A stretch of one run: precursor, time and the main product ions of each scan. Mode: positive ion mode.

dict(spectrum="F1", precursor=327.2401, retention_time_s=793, x=np.array([97.107, 116.977, 133.106, 148.091, 150.991, 158.976, 159.134, 189.094, 197.132, 203.871, 210.894, 212.888, 215.212, 215.901, 255.228, 285.292, 325.220, 327.240]), relInt=np.array([129, 187, 127, 137, 127, 123, 129, 133, 135, 142, 206, 221, 146, 162, 135, 181, 142, 999]))

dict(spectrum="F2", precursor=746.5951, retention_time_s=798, x=np.array([83.099, 135.124, 167.179, 184.079, 185.080, 189.061, 265.250, 266.258, 268.283, 272.195, 309.301, 603.547, 604.545, 605.567, 606.575, 684.030, 686.835, 744.616]), relInt=np.array([44, 46, 47, 999, 124, 42, 46, 42, 67, 49, 46, 47, 55, 236, 136, 42, 42, 42]))

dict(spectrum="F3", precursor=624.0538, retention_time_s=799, x=np.array([393.981, 476.009, 478.004, 540.023, 558.033, 622.050]), relInt=np.array([52, 45, 62, 135, 44, 999]))

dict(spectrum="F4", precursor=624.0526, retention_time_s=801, x=np.array([393.983, 476.010, 478.007, 540.024, 558.035, 622.050]), relInt=np.array([49, 52, 58, 152, 58, 999]))

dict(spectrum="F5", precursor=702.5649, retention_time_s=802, x=np.array([95.090, 108.094, 135.127, 149.132, 184.081, 185.083, 185.130, 266.294, 279.286, 286.820, 313.281, 339.299, 340.304, 364.275, 522.541, 551.765, 645.389, 698.976]), relInt=np.array([101, 96, 107, 89, 999, 281, 111, 137, 107, 108, 126, 503, 171, 183, 129, 114, 96, 90]))

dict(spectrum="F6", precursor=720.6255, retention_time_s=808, x=np.array([98.992, 107.086, 107.105, 142.943, 183.961, 184.083, 184.904, 185.091, 291.243, 299.318, 312.118, 323.246, 327.128, 360.255, 577.548, 579.553, 718.575, 720.625]), relInt=np.array([96, 70, 78, 108, 73, 999, 79, 103, 69, 76, 83, 89, 82, 73, 105, 117, 71, 152]))

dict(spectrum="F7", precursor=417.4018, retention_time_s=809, x=np.array([107.101, 116.062, 119.094, 131.069, 136.999, 148.945, 149.034, 173.136, 174.987, 184.082, 232.892, 244.115, 292.292, 307.277, 317.302, 337.291, 395.143, 417.403]), relInt=np.array([139, 120, 97, 109, 112, 89, 999, 94, 102, 93, 89, 121, 89, 96, 101, 89, 102, 153]))

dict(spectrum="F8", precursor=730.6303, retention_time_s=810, x=np.array([172.981, 177.928, 184.088, 184.122, 192.157, 195.192, 263.305, 265.267, 279.245, 294.336, 337.299, 338.305, 339.313, 340.323, 364.324, 390.307, 392.322, 589.590]), relInt=np.array([101, 92, 999, 140, 83, 96, 104, 180, 98, 104, 561, 167, 691, 169, 116, 111, 128, 104]))

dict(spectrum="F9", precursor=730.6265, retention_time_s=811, x=np.array([121.113, 123.124, 153.139, 163.150, 163.168, 184.087, 307.324, 314.319, 337.299, 337.328, 339.315, 340.318, 392.326, 392.392, 393.330, 401.175, 523.494, 587.579]), relInt=np.array([100, 129, 77, 80, 85, 999, 184, 87, 310, 88, 486, 137, 109, 111, 108, 81, 91, 83]))

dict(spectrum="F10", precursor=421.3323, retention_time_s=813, x=np.array([99.085, 125.002, 139.076, 149.029, 155.020, 173.018, 174.123, 177.068, 187.134, 205.258, 299.244, 306.109, 309.200, 357.016, 365.263, 366.269, 402.404, 421.330]), relInt=np.array([77, 75, 77, 324, 79, 75, 74, 76, 87, 90, 88, 75, 160, 75, 326, 100, 75, 999]))

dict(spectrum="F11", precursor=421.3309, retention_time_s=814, x=np.array([96.983, 149.029, 173.007, 185.015, 189.016, 199.034, 209.833, 211.163, 220.065, 237.127, 309.204, 328.327, 342.231, 365.263, 366.277, 377.307, 419.272, 421.329]), relInt=np.array([62, 237, 65, 75, 73, 76, 62, 82, 63, 74, 100, 66, 70, 245, 170, 66, 89, 999]))

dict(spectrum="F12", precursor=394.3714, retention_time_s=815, x=np.array([106.071, 134.105, 135.110, 149.032, 250.178, 251.180, 322.195, 322.273, 323.279, 324.281, 336.293, 337.295, 394.371]), relInt=np.array([7, 146, 19, 7, 7, 14, 6, 139, 64, 15, 7, 7, 999]))

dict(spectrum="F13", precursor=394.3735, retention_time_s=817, x=np.array([134.105, 135.109, 251.186, 281.231, 322.275, 323.279, 324.287, 394.373]), relInt=np.array([221, 36, 15, 10, 177, 83, 12, 999]))

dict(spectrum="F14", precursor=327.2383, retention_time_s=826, x=np.array([111.117, 141.073, 151.138, 162.904, 171.103, 171.121, 179.091, 181.171, 226.120, 233.902, 253.914, 261.908, 265.176, 267.171, 269.238, 283.017, 325.224, 327.239]), relInt=np.array([119, 110, 105, 119, 93, 96, 93, 102, 97, 165, 94, 137, 94, 104, 94, 127, 151, 999]))

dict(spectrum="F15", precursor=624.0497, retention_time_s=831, x=np.array([393.984, 413.988, 478.003, 540.020, 558.031, 622.046]), relInt=np.array([45, 45, 61, 168, 51, 999]))

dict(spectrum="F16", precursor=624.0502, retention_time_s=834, x=np.array([393.981, 456.001, 476.007, 478.003, 540.020, 558.032, 622.046]), relInt=np.array([53, 49, 44, 61, 161, 61, 999]))

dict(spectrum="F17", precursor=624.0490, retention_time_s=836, x=np.array([393.980, 456.000, 478.003, 540.020, 558.030, 622.046]), relInt=np.array([44, 46, 60, 160, 56, 999]))

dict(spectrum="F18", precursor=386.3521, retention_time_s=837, x=np.array([111.084, 115.972, 124.120, 158.069, 167.148, 175.186, 205.213, 220.232, 231.176, 248.160, 249.000, 251.156, 254.246, 271.218, 341.257, 371.328, 384.292, 386.353]), relInt=np.array([103, 122, 105, 109, 95, 100, 103, 105, 98, 98, 110, 102, 95, 97, 102, 166, 115, 999]))

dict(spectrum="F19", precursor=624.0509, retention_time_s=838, x=np.array([393.980, 478.002, 540.020, 558.030, 622.045]), relInt=np.array([47, 71, 164, 47, 999]))

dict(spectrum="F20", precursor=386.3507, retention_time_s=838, x=np.array([97.067, 101.073, 109.107, 121.106, 143.091, 201.172, 249.134, 259.211, 279.217, 296.325, 305.726, 322.797, 331.157, 338.336, 343.198, 346.003, 372.322, 386.352]), relInt=np.array([129, 110, 94, 122, 108, 107, 101, 119, 108, 112, 127, 110, 96, 122, 100, 100, 110, 999]))

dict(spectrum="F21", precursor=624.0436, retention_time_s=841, x=np.array([393.977, 455.994, 477.998, 540.015, 558.024, 622.040]), relInt=np.array([48, 42, 70, 173, 64, 999]))

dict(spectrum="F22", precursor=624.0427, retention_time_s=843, x=np.array([477.996, 540.011, 558.022, 622.038]), relInt=np.array([56, 149, 46, 999]))

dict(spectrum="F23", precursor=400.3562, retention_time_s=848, x=np.array([120.095, 151.108, 163.054, 184.958, 204.977, 205.148, 219.106, 220.137, 258.194, 274.316, 310.334, 330.137, 355.142, 371.325, 381.242, 385.339, 386.325, 400.357]), relInt=np.array([77, 64, 68, 65, 77, 78, 71, 64, 70, 68, 65, 71, 70, 70, 77, 75, 68, 999]))

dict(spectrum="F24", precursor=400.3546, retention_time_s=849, x=np.array([106.068, 116.052, 125.988, 143.009, 167.134, 167.999, 172.131, 174.053, 206.947, 213.975, 219.099, 239.179, 246.186, 284.830, 339.219, 350.942, 398.375, 400.356]), relInt=np.array([88, 101, 98, 100, 100, 79, 103, 94, 88, 94, 87, 87, 82, 82, 87, 94, 98, 999]))

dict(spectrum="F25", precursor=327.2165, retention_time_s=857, x=np.array([144.135, 145.091, 149.013, 180.935, 181.152, 199.102, 211.157, 217.880, 222.865, 233.893, 234.900, 235.061, 238.882, 239.162, 247.137, 296.162, 325.216, 327.217]), relInt=np.array([87, 83, 80, 83, 81, 84, 77, 84, 74, 123, 77, 74, 91, 72, 79, 72, 129, 999]))

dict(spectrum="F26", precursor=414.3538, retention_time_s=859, x=np.array([109.105, 112.916, 116.044, 119.078, 135.081, 161.083, 163.123, 221.137, 246.176, 250.021, 299.143, 347.244, 349.306, 395.270, 398.317, 399.230, 399.319, 414.354]), relInt=np.array([84, 71, 63, 124, 74, 73, 71, 78, 119, 71, 81, 70, 102, 113, 100, 71, 65, 999]))

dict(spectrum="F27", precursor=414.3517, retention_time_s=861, x=np.array([116.062, 119.086, 120.090, 123.112, 145.085, 165.149, 194.917, 259.109, 295.055, 299.143, 307.363, 323.102, 327.220, 349.305, 352.746, 355.095, 395.255, 414.354]), relInt=np.array([83, 111, 83, 97, 92, 86, 143, 81, 92, 106, 141, 92, 123, 200, 86, 80, 128, 999]))

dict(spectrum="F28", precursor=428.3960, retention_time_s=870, x=np.array([157.032, 200.081, 210.998, 215.170, 219.216, 221.127, 231.177, 261.194, 267.121, 268.134, 322.316, 352.199, 371.174, 379.752, 398.374, 410.494, 413.367, 428.396]), relInt=np.array([78, 72, 62, 67, 62, 69, 67, 67, 76, 64, 93, 67, 70, 77, 71, 94, 100, 999]))

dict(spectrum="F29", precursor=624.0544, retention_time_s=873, x=np.array([393.988, 476.014, 478.009, 540.028, 558.039, 622.052]), relInt=np.array([54, 44, 55, 194, 45, 999]))

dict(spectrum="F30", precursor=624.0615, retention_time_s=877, x=np.array([476.011, 478.008, 540.032, 558.042, 622.057]), relInt=np.array([48, 68, 143, 70, 999]))

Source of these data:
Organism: Homo sapiens
Mass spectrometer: maXis
Method: aqueous extract, maXis
Material: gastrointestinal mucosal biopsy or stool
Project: Human dataset
Repository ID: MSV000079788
